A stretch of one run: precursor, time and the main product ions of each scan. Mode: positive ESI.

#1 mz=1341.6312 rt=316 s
597.2606 1
611.3009 1
660.3279 1
682.3094 100
683.3131 31
684.3079 38
685.3056 11
686.3116 2

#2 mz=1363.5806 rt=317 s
301.1171 3
339.2722 3
489.1367 3
526.2325 3
540.4988 3
632.2480 3
668.2799 3
682.3074 100
683.3141 46
684.3075 44
685.3057 24
685.6130 3
686.3068 5
687.3046 5
697.7391 3
698.2357 3
698.2870 9
699.2920 4
700.2891 6
701.2877 3
702.2530 57
703.2541 15
704.1620 3
704.2518 43
705.2556 28
706.2495 12
707.2407 7
1363.5782 3

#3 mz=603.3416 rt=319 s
166.1577 7
168.9760 8
199.1505 7
202.1584 8
207.1779 7
209.0354 7
215.0621 8
235.0193 7
240.0402 7
260.2565 7
269.2292 15
274.2506 19
286.2506 15
297.2194 17
304.2604 27
315.2454 7
357.1083 7
373.4195 7
411.1614 6
523.0007 7
531.7344 9
533.3051 7
548.3930 9
575.3445 29
576.3474 23
578.3815 7
585.3233 11
603.3397 100

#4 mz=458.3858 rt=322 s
95.0436 7
131.0853 6
194.0415 7
195.0141 8
217.9918 7
229.0716 7
231.0821 6
235.8959 6
238.0374 10
239.0455 7
257.0688 6
274.9808 6
293.0326 6
295.1418 6
296.1375 7
301.9917 7
337.2448 6
350.1056 6
362.1950 7
366.9792 6
381.8506 8
397.6998 7
409.1195 6
424.0114 7
439.2079 6
455.3613 7
456.2516 7
458.3844 100

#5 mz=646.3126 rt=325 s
174.1042 9
196.0731 9
200.1079 8
214.1186 11
224.0466 18
225.1127 13
226.0495 9
228.1432 11
230.1548 9
264.1615 12
274.1436 11
287.1601 9
333.2181 10
359.2027 9
413.1806 12
528.1382 8
560.2983 9
596.2709 83
597.2752 44
598.2684 32
599.2767 10
600.2664 14
628.3015 100
629.3109 28
630.3060 61
631.3170 21
632.3012 12
646.3188 43

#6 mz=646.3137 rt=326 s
105.8977 9
114.0930 7
202.0845 10
216.1381 8
230.1555 13
280.1042 18
292.1006 10
310.1156 14
333.2236 10
346.1524 8
359.1947 11
395.1745 10
427.1781 8
466.2708 8
475.6862 8
596.2706 97
597.2747 44
598.2686 39
599.2726 22
616.3004 10
618.2930 9
627.3023 8
628.2976 100
629.2996 12
630.3013 81
631.3090 29
632.3184 12
646.3041 49

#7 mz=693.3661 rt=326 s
158.9591 6
182.0428 5
194.0825 6
233.1857 6
248.1642 5
270.1371 6
278.2038 5
295.2161 6
301.2028 6
320.9373 6
363.1377 6
370.1684 7
394.3125 5
398.1273 7
431.2298 10
432.2335 6
448.8180 6
450.2358 6
478.0329 7
546.2929 18
547.3072 6
548.2774 5
551.9816 7
555.2542 8
557.2637 5
663.1403 5
665.1302 6
693.3574 100

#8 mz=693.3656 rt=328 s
134.0970 4
135.0983 2
188.0747 2
228.9597 2
239.0420 2
243.0851 2
285.1225 2
288.1579 4
309.1156 2
312.1180 2
350.8985 2
387.1846 2
415.1630 2
431.2374 9
446.2098 2
522.7454 2
546.2950 5
547.2930 5
548.2830 2
555.2526 2
567.1170 2
571.2474 2
607.7736 2
673.7714 2
679.3955 2
681.8646 2
690.2599 2
693.3606 100

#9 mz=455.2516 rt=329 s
133.0795 25
139.0476 26
144.1102 27
151.0827 23
152.0775 22
155.0319 24
185.1305 29
210.0925 22
216.0710 22
217.1460 23
223.0152 24
239.0359 25
249.1844 22
352.3166 26
354.1606 22
374.9320 26
376.1122 24
383.1850 21
384.0074 21
384.1908 29
385.1978 27
414.2551 21
422.2364 23
424.0321 27
427.0140 27
453.2876 23
453.3391 22
455.2486 100

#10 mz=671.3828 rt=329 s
124.1144 8
134.0978 48
135.0983 14
192.1716 9
195.1098 8
217.1335 13
220.1701 18
227.1744 10
246.1526 10
259.1414 9
263.1362 15
282.1281 11
320.1288 9
337.1673 9
339.1513 12
356.1859 8
409.2510 10
438.1024 8
464.1679 9
482.3029 14
519.1478 10
581.2226 9
623.2756 9
652.3031 9
668.2855 18
669.2979 15
669.4156 16
671.3792 100

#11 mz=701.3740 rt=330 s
112.0741 7
150.9800 8
154.0497 7
154.0868 8
157.0455 7
198.1125 7
207.0373 7
277.1991 7
341.1476 7
364.1285 7
408.1250 7
449.7718 7
479.2961 9
487.2410 7
502.3049 7
505.7945 8
516.2769 7
561.3637 7
579.8847 9
587.3078 7
590.8000 7
657.3593 8
658.3781 15
673.3729 7
682.3998 7
686.3212 14
687.3563 7
701.3720 100

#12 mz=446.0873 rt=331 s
144.9763 9
162.0301 10
176.1227 8
189.1624 9
205.1174 9
237.1166 10
260.1085 12
280.2092 8
316.7337 9
327.1423 9
347.1729 9
357.1555 10
367.8787 8
368.8718 9
372.1327 11
372.2200 8
374.1384 8
376.0888 9
390.3904 16
398.1554 9
401.2350 9
408.1130 23
409.1143 9
410.1053 23
411.1078 9
443.3401 9
444.0850 95
446.0821 100

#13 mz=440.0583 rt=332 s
109.1024 19
132.0782 10
135.1169 8
166.9796 9
195.1239 8
206.8800 9
243.0466 9
279.1312 8
286.8985 9
288.9246 9
295.2406 9
302.9120 11
341.9167 9
358.1157 9
359.1826 14
362.8919 8
372.1552 10
383.1853 9
387.9960 9
390.7213 11
398.6763 8
403.2472 9
405.7087 8
422.6581 11
437.2549 15
438.2613 10
438.2983 9
440.0555 100

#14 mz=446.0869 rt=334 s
121.0672 8
134.9438 8
140.9646 8
170.9610 9
201.0480 9
203.0792 9
242.9230 8
285.2291 10
290.1879 8
292.9269 8
331.0457 9
333.1638 9
336.1892 9
343.2263 8
351.1563 10
358.1724 10
359.1712 8
359.2014 9
372.1231 9
387.2565 9
388.1766 8
393.1525 8
409.7516 10
442.1865 8
443.0571 23
444.0520 50
444.0890 57
446.0844 100

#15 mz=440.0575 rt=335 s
145.1130 2
162.0555 3
188.9190 2
201.9800 2
204.2007 3
221.1172 2
222.0177 2
250.9815 2
274.9968 2
277.9352 2
288.0286 2
302.9326 2
310.2363 2
312.6878 2
357.1895 2
359.6762 2
360.1784 2
367.2035 2
368.1766 2
371.1650 2
379.2371 3
379.7877 2
389.1490 3
395.3213 2
403.2428 3
417.9330 3
425.3295 2
440.0562 100

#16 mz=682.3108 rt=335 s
116.0743 9
201.7623 10
263.1292 15
276.2645 9
284.0971 9
292.1111 12
296.1455 8
328.1474 14
342.1482 9
359.2725 8
431.1405 8
442.0497 14
482.2154 9
561.2821 13
566.5389 9
569.2232 9
597.2460 39
598.2594 15
599.2421 10
630.2313 11
632.2404 9
651.3923 10
661.3853 10
662.9001 10
679.3895 21
680.2588 13
680.3950 14
682.3065 100

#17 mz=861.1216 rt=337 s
158.9591 6
163.1110 5
294.8743 5
343.2310 7
350.3541 6
377.9782 5
424.2749 6
425.3948 5
440.0552 86
441.0612 45
441.1119 7
442.0521 100
443.0530 25
444.0528 53
444.1831 6
445.0529 9
446.0393 6
711.3559 5
725.0199 6
755.2243 5
786.6589 6
799.3976 6
807.3569 6
847.4373 6
856.9185 7
859.0579 5
859.3530 6
859.4229 5

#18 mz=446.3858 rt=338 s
168.0845 9
199.1587 11
243.0588 11
245.0829 9
250.1750 10
317.1093 11
319.1255 11
320.1930 9
324.1652 9
327.0021 9
328.2413 11
329.1758 11
349.6507 13
352.9145 10
365.1519 11
367.1501 10
376.0079 12
377.1743 15
383.0954 12
387.1846 10
388.2505 9
408.1130 11
409.0624 10
409.6906 12
443.2117 10
444.0498 45
444.0826 32
446.3842 100

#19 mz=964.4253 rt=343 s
203.0788 8
215.0774 10
278.8881 8
329.1936 8
398.1473 7
407.1885 9
434.8632 7
451.2035 7
480.1763 8
484.1311 8
494.5027 7
518.2001 7
555.8788 9
597.2168 7
639.2570 7
699.3633 7
723.3063 7
729.4907 8
736.3170 7
738.3543 7
743.3596 7
796.7329 9
876.3518 9
918.3427 7
923.4278 7
952.4942 7
961.4149 7
964.4146 100

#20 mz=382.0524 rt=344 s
63.9693 10
124.1164 11
131.9475 9
142.0152 11
200.9288 9
222.1240 9
224.9268 10
241.1569 9
243.2134 14
267.1879 10
279.0938 10
281.1956 10
301.7311 12
307.1551 11
314.1259 8
315.1342 10
315.2013 10
317.1122 11
317.1937 11
323.0761 11
323.1405 13
331.2437 9
342.1217 8
350.0967 10
350.8329 6
359.2264 11
382.0504 100

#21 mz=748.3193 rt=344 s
151.8515 12
316.1313 11
350.1038 20
352.1135 38
354.1336 21
382.0464 62
383.0491 15
384.0462 100
384.1977 12
385.0503 16
385.2325 12
386.0486 36
386.0663 31
387.0458 20
387.0791 12
388.0868 49
389.0972 16
390.1046 46
392.0970 14
393.1263 18
497.2675 12
605.1501 16
619.2300 15
645.2540 12
663.2631 12
665.2609 12
707.2027 15
748.3133 80

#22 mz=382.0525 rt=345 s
107.0519 5
136.0088 4
145.1057 5
160.0374 5
165.1302 4
173.0172 5
183.1158 5
184.9679 5
188.0773 6
199.0631 5
201.2282 5
204.0868 6
225.1660 5
242.0699 4
277.0930 4
286.1198 5
300.1607 5
301.1304 6
301.1684 8
302.1742 4
306.8312 6
308.2272 4
326.1207 5
344.1018 5
350.0953 5
373.0920 5
375.6565 6
382.0494 100

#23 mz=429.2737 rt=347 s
119.0825 2
121.1020 2
128.0676 2
198.0648 2
199.1474 2
206.1505 2
226.1797 2
226.9495 2
230.0843 3
266.2037 2
272.1221 3
273.1221 2
273.1517 2
290.1714 14
291.1783 3
309.2030 2
315.1949 2
320.1965 2
360.6884 2
381.1424 3
381.2109 3
383.2668 2
388.1798 2
391.1695 2
397.3260 2
408.6559 3
427.2536 2
429.2723 100

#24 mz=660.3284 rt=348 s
198.1110 13
200.0670 15
217.1256 12
228.1419 13
230.1533 32
236.0485 13
256.1278 14
264.1751 11
274.1434 17
292.1086 32
293.1992 12
310.1216 18
312.1168 11
331.1903 11
359.2009 21
437.7487 13
530.3195 12
566.2930 11
574.3082 13
575.3168 11
610.2867 48
611.2906 44
612.2920 19
626.2759 20
642.3135 100
643.3190 22
644.3112 25
660.3242 42

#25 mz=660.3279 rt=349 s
155.0222 11
163.0885 11
174.0902 17
180.0981 16
198.1128 14
200.9577 12
228.1412 27
230.1549 36
230.1813 15
283.1703 11
292.1107 20
294.1040 14
295.1135 20
360.2025 17
384.1523 13
417.2626 12
444.2464 14
574.3084 12
610.2917 100
611.2920 37
612.2909 25
613.2916 18
614.3066 11
641.2878 12
642.3177 90
643.3234 56
644.3183 35
660.3236 29

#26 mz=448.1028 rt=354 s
138.0613 4
141.1653 5
158.1048 4
174.1054 4
190.0860 4
196.0868 5
225.1632 4
243.9481 5
266.1940 4
316.1532 4
319.1895 4
383.1594 4
386.7148 4
389.1568 4
393.3650 4
401.1691 4
408.1934 5
410.1270 43
411.1273 10
412.1237 25
413.1212 9
414.1253 8
437.1699 4
445.2454 6
446.1028 81
446.2881 5
446.3802 7
448.1000 100

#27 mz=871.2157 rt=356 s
261.9120 2
278.8580 2
298.1194 2
326.0703 2
364.2040 2
377.4521 2
410.1255 40
411.1284 15
412.1224 37
413.1266 14
414.1263 7
416.1200 2
444.0604 2
444.0898 3
445.9723 2
446.1031 100
447.1086 22
448.0995 97
449.1031 14
449.1891 3
450.0980 30
451.1011 11
452.0906 3
694.5504 2
707.0151 2
754.2618 2
852.5061 3
854.5045 3

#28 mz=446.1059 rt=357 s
150.0667 1
162.9280 1
163.0729 1
163.1110 1
199.0322 1
240.1107 1
289.2354 1
311.0884 1
313.1065 1
362.0766 2
376.0847 1
379.3918 1
391.1578 1
391.6522 2
407.1341 1
407.6544 1
408.1221 1
409.1224 1
410.1261 35
411.1278 7
412.1221 22
413.1260 2
414.1211 3
444.0717 3
444.1819 2
444.3576 3
444.4859 1
446.1026 100

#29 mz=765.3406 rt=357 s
220.2271 2
328.0715 2
341.2107 2
353.1460 2
408.7602 2
409.1345 2
410.1230 2
412.1269 2
446.1029 5
449.2022 2
450.1959 2
451.2268 2
504.2272 3
545.1856 2
548.2102 2
550.2183 3
594.2217 4
691.2933 12
692.2993 4
693.2864 3
694.3029 2
703.3307 7
704.3503 3
705.3328 5
713.7891 2
747.3317 3
760.4400 2
765.3345 100

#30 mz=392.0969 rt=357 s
131.0849 24
132.0826 24
149.0323 27
154.1188 22
172.1335 28
178.0081 27
188.9981 24
191.0007 23
198.0703 27
220.0204 27
222.0116 22
223.0418 23
244.0493 22
273.0562 27
280.0891 23
295.0882 26
314.1215 23
316.1140 25
326.0864 25
331.0920 35
333.1194 23
351.1422 43
351.6505 25
360.1637 54
361.6535 23
362.1523 23
382.1515 100
382.2110 23

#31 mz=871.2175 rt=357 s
265.1849 1
291.1033 1
292.9534 2
306.1065 1
344.9506 1
347.7848 1
371.4523 1
374.1508 2
382.2074 1
410.1256 55
411.1293 12
412.1233 21
413.1243 6
414.1221 7
428.1329 1
446.1017 83
447.1061 23
448.0998 100
448.3055 1
449.1022 13
449.1956 1
450.0978 21
451.1014 6
451.2859 1
452.0890 3
819.1846 1
841.9713 1
868.4304 1

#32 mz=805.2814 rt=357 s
242.0698 7
365.2076 7
366.2085 8
410.1354 8
538.1684 7
544.1570 9
560.1696 9
561.1650 8
590.1575 11
634.1618 9
677.1327 7
679.2974 6
687.2323 7
697.2851 7
725.2662 8
731.2317 15
743.2740 7
744.2794 7
745.2734 12
747.2772 7
769.2402 8
775.2412 8
787.2645 14
788.2703 9
789.2589 19
790.2665 8
803.2894 8
805.2767 100

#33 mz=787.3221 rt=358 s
187.0960 4
258.0742 3
277.1658 3
301.1303 4
355.0672 4
365.1321 4
380.2296 4
501.1412 3
513.1700 5
519.1071 5
523.1223 43
524.1260 17
525.1173 8
526.1049 3
551.6124 4
571.6135 4
587.3267 4
615.3176 3
681.2624 4
691.2996 41
692.2989 15
693.3044 13
713.2829 21
714.2794 8
715.2924 3
784.3215 5
785.3040 6
787.3159 100

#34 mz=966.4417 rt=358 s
139.0125 3
259.1627 3
421.1169 3
484.2237 3
553.2316 3
565.1711 3
635.1885 3
647.2368 7
651.4470 3
657.2710 3
673.2892 6
685.3215 5
717.3333 3
729.3103 5
743.6915 3
747.3243 60
748.3271 28
748.4153 3
749.0851 3
749.3268 15
751.3232 3
760.3588 3
794.3427 3
892.3940 5
893.3909 3
922.4202 3
948.4093 3
966.4358 100

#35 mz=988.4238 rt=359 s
523.1229 9
524.1352 5
539.0930 5
561.1708 5
611.1813 11
614.1639 5
663.2501 5
669.2171 7
673.2845 25
674.2881 7
691.3000 4
695.2734 19
696.2726 11
713.3142 4
747.3394 5
769.3058 32
770.3177 19
772.3109 4
848.3848 6
870.3550 5
892.3952 12
893.3993 8
944.3951 7
945.4012 10
946.4006 5
970.4127 7
984.4108 4
988.4199 100

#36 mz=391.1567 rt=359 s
149.0254 2
154.1237 2
172.1344 2
211.0118 2
220.0128 3
232.1719 1
237.0460 1
240.0280 2
254.0509 1
279.1674 2
285.0988 1
296.0927 3
297.0965 2
304.0800 2
315.1962 1
326.0855 3
329.0709 2
329.1031 1
330.1165 2
338.0850 2
350.1307 2
360.1509 8
361.1478 1
361.6565 1
376.1929 2
382.1487 9
383.1481 3
391.1546 100

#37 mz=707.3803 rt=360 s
134.0991 3
202.0823 3
243.1362 3
262.1751 3
275.0296 3
285.1279 3
302.1639 4
322.1508 3
322.6547 4
344.1941 3
357.1328 4
392.1539 4
422.1974 5
423.2773 3
428.1934 4
460.4363 5
464.7767 3
471.2866 3
494.2108 3
525.2825 3
560.3072 17
561.3127 7
561.3635 6
569.2848 5
585.2678 5
626.7145 4
633.3734 3
707.3760 100

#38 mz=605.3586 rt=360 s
114.0590 7
133.1042 6
145.1009 6
149.1466 7
170.0472 10
191.1410 6
198.0367 9
245.0765 9
272.0828 10
276.2657 9
277.2704 12
283.0848 6
288.2685 18
289.2669 10
296.0923 7
299.2461 7
306.2789 33
316.2602 8
373.1035 6
391.1457 6
392.1466 13
495.5522 8
560.3375 8
577.3570 30
578.3688 8
587.3428 11
588.3353 7
605.3545 100

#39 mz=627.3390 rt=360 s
154.9823 4
195.0736 4
203.1100 4
212.0469 4
215.1066 4
247.1120 3
249.1152 4
269.1242 4
336.0864 4
337.0851 10
337.1233 4
348.2230 4
392.1539 8
486.1081 4
538.0023 4
550.0945 4
562.5287 5
575.2213 4
584.3332 8
585.3252 10
586.3397 4
586.5072 4
592.6248 4
609.1624 4
624.8327 4
625.3281 6
625.3831 5
627.3350 100

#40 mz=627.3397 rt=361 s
97.1233 4
104.0686 5
129.0738 3
161.1319 4
180.0495 4
196.0643 3
209.1183 3
263.1308 6
291.0998 4
293.2020 4
295.0656 4
324.0823 3
336.0788 7
337.0865 6
351.2149 4
363.0860 5
370.9230 3
392.1615 3
419.2150 3
422.1254 3
434.2654 3
487.3172 7
554.2327 4
557.2964 3
584.3243 13
585.3403 5
586.3188 3
627.3356 100

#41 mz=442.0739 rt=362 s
105.0699 4
156.0419 4
156.0966 4
171.0646 4
185.1329 5
188.9297 4
189.0583 4
194.0436 4
197.0213 5
203.1155 5
205.0854 5
209.0954 5
263.0340 5
274.1490 4
310.2429 5
315.1765 5
317.1621 5
342.2288 6
350.1715 5
362.0689 5
362.1333 5
363.1869 4
365.6716 5
366.0890 7
376.1696 6
388.6815 5
407.2165 5
442.0699 100

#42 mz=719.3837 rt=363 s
134.0980 23
145.0960 7
146.0673 7
149.0590 7
217.1378 14
240.1830 7
245.1250 10
263.1414 23
265.1071 8
268.1700 7
269.1763 12
375.2168 7
411.2407 6
433.2395 13
530.2974 15
531.2561 6
558.2955 9
595.2343 16
597.2277 8
623.7732 7
633.2078 8
653.2860 10
680.3049 7
682.2905 9
692.3702 7
705.9625 6
716.2726 24
719.3765 100

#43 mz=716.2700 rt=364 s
121.0997 22
134.0951 65
146.0590 18
160.1174 17
170.1159 20
172.1086 29
174.9992 19
205.1030 19
217.1344 17
263.1372 36
268.1706 42
287.1845 17
296.1661 28
321.1371 22
339.1506 17
365.1735 20
424.2200 23
530.2992 65
531.3057 18
558.2947 34
559.2668 28
595.2397 32
596.2394 25
680.2969 37
681.2921 18
691.3887 34
697.3085 16
716.2692 100

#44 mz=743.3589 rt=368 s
140.0515 6
172.0287 9
264.1395 5
282.1683 8
288.9143 5
297.0728 7
335.1237 14
343.2499 7
377.1698 5
431.0388 7
435.2455 6
499.2055 5
503.1974 6
535.1769 7
570.3113 5
593.2267 7
594.2869 13
595.2919 9
603.2546 6
613.2092 6
669.3826 6
676.3136 7
707.3381 6
709.3275 6
724.3393 6
725.3466 17
741.3637 57
743.3560 100

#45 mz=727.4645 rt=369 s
164.1091 8
182.0457 8
184.1135 7
210.1272 7
233.0584 7
244.1336 9
255.9528 10
267.1463 9
279.1643 7
280.2960 9
302.1469 8
321.2302 10
331.1141 8
333.0834 8
346.1467 8
387.2043 8
395.0643 7
395.1750 12
636.3074 7
647.0706 7
676.2587 8
682.6965 7
684.2834 7
712.3561 19
712.8598 8
713.3572 9
723.4974 11
727.4596 100

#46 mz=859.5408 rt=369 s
286.1134 9
311.1270 10
314.1572 11
401.6938 10
410.8718 10
426.1345 10
433.0430 9
435.0587 12
435.2621 12
436.0437 9
437.0479 10
446.0739 15
448.0769 11
449.0000 12
451.0941 11
478.0510 10
479.2358 10
487.0260 10
505.1101 10
608.2007 9
609.2613 12
623.3120 10
651.2183 9
656.1998 10
757.4163 11
855.6011 9
856.5973 10
859.5409 100

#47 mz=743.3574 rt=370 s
134.0962 9
135.0335 10
183.0674 9
209.0179 9
265.0471 12
309.2031 9
335.1251 12
359.1590 10
377.1790 14
408.2055 9
424.1934 9
479.5227 10
515.4633 10
539.2128 12
581.1995 9
583.4174 9
593.2407 15
613.2213 12
675.2982 9
707.3414 11
722.3384 18
724.3356 13
725.3340 10
726.3490 15
730.3731 10
740.4305 11
741.3591 74
743.3542 100

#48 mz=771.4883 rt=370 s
138.0941 5
139.1156 5
156.9832 4
186.0984 4
221.1003 5
245.1109 6
303.1716 5
348.2715 4
353.3129 4
362.9219 5
365.1280 4
372.2701 5
375.1517 4
378.1992 5
422.0851 4
423.2757 6
439.2029 4
448.1006 5
475.2527 4
498.3268 5
503.0814 5
520.3275 4
662.2444 6
705.3237 5
757.3047 4
757.3650 7
768.5185 4
771.4841 100

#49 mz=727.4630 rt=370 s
95.0478 6
174.0266 6
179.0666 6
211.0744 6
222.1393 6
223.1193 6
242.1568 6
270.1407 6
302.1745 11
304.8893 7
311.1870 5
325.2036 6
329.2191 6
376.2356 7
391.0987 6
419.1790 6
444.0858 8
446.0847 13
448.1062 6
529.0480 6
554.8006 7
609.2512 7
627.3080 6
632.4376 6
641.3555 6
676.7605 7
683.4193 6
727.4603 100

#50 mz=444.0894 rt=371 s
154.1238 5
161.0688 4
193.0858 3
205.0811 4
206.0862 3
229.1855 4
235.1257 3
260.1341 3
267.2177 3
291.0763 3
294.9940 3
317.1163 4
328.3240 4
335.2062 5
350.9356 3
366.1324 4
376.8804 5
382.2231 3
401.9927 3
409.6783 3
412.1351 3
419.6882 3
425.1609 3
441.2657 8
441.7646 12
442.0761 6
442.2563 4
444.0883 100

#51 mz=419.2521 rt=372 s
103.0542 14
108.9568 15
120.0792 8
150.9041 10
156.0562 14
157.0396 33
162.0915 12
165.0699 9
167.0874 8
194.1159 8
198.0675 13
205.1019 9
213.0131 9
217.1165 8
225.0284 8
246.9869 9
260.0956 9
267.0724 11
294.9565 8
303.0438 8
345.1918 8
348.0660 16
356.0803 9
359.2836 9
384.2217 10
390.0785 100
391.0795 11
419.2468 26

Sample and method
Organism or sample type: Cyanobacteria
Acquired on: maXis
Preparation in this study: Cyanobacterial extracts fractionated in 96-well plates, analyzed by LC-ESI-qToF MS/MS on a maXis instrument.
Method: LC-ESI-qToF MS/MS, maXis
Title: Cyanobacteria
Accession: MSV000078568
